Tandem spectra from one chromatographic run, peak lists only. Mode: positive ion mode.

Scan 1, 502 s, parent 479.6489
strong (>30%): 78.0808
medium (5-30%): 62.9269 91.0536 93.0677 112.8949 114.8917 118.0868 121.0516 121.0630 135.0409 148.1108 165.0515 186.2217 203.1407 219.1742 228.2311
weak (<5%): 79.0526 79.0833 94.0378 134.0941 136.1120 189.1355 239.0621

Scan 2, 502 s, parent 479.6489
strong (>30%): 78.0808 112.8949
medium (5-30%): 77.0361 79.0526 91.0536 107.0491 114.8917 122.9232 146.0932
weak (<5%): 62.9269 93.0677 105.0688

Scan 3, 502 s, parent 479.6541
strong (>30%): 78.0808
medium (5-30%): 93.0677 112.8949 121.0516 135.0409 186.2217 219.1742
weak (<5%): 114.8917 121.0630 148.1108 239.0621

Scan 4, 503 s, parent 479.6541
strong (>30%): 78.0808
medium (5-30%): 77.0361 91.0536 112.8949 114.8917
weak (<5%): 107.0491

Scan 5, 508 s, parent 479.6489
strong (>30%): 78.0808
medium (5-30%): 77.0361 91.0536 107.0491 112.8949 114.8917

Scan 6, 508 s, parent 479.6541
strong (>30%): 78.0808 112.8949
medium (5-30%): 62.9269 67.0272 77.0361 79.0526 91.0536 93.0677 107.0491 114.8917 122.9232 146.0932
weak (<5%): 67.0527 148.1108

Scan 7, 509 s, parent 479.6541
strong (>30%): 77.0361 78.0808 112.8949 114.8917
medium (5-30%): 62.9269 67.0272 67.0527 79.0526 89.0581 91.0536 93.0677 105.0688 107.0491 122.9232 146.0932 148.1108
weak (<5%): 95.0837 119.0848 134.0941

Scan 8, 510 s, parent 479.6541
strong (>30%): 77.0361 78.0808 112.8949 114.8917
medium (5-30%): 62.9269 64.9261 65.0376 67.0272 67.0527 79.0526 91.0536 93.0677 105.0688 107.0491 122.9232 146.0932 148.1108
weak (<5%): 69.0699 72.9366 88.0201 89.0581 120.0794

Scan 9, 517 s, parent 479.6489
strong (>30%): 77.0361 91.0536 112.8949 114.8917
medium (5-30%): 62.9269 64.9261 65.0376 67.0272 67.0527 78.0808 79.0526 93.0677 105.0688 107.0491 120.0794 122.9232 132.0793 134.0941 146.0933 148.1108
weak (<5%): 69.0699 72.9366 103.0544

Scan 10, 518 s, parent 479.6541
strong (>30%): 77.0361 91.0536 112.8949 114.8917
medium (5-30%): 62.9269 67.0272 67.0527 72.9366 79.0526 89.0581 93.0677 105.0688 107.0491 116.8909 120.0794 122.9232 134.0941 135.1012 146.0933 148.1108
weak (<5%): 64.9261 65.0376 70.0650 73.0282 78.0808 81.0701 84.9582 96.9203 119.0848 131.0716

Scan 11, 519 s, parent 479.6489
strong (>30%): 77.0361 112.8949 114.8917
medium (5-30%): 62.9269 65.0376 67.0272 67.0527 79.0526 91.0536 93.0677 107.0491 120.0794 122.9232 134.0941 146.0974 148.1108
weak (<5%): 64.9261 72.9366 78.0808 89.0581 103.0544 106.0638 107.0849 116.8909 119.0848 131.0716 135.1012 139.9148 158.0930

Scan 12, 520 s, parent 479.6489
strong (>30%): 77.0361 112.8949 114.8917
medium (5-30%): 62.9269 64.9261 65.0376 67.0272 79.0526 91.0536 93.0677 105.0688 107.0491 120.0794 122.9232 134.0941 146.0933 148.1108 158.0930 301.1703 331.2154
weak (<5%): 67.0527 69.0699 72.9366 73.0282 78.0808 81.0701 89.0581 103.0544 116.8909 132.0793

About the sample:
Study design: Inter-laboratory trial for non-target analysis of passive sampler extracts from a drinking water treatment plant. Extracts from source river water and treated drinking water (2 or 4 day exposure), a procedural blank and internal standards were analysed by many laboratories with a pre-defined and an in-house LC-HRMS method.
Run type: blank
Method: in-house method, reversed-phase LC-HRMS
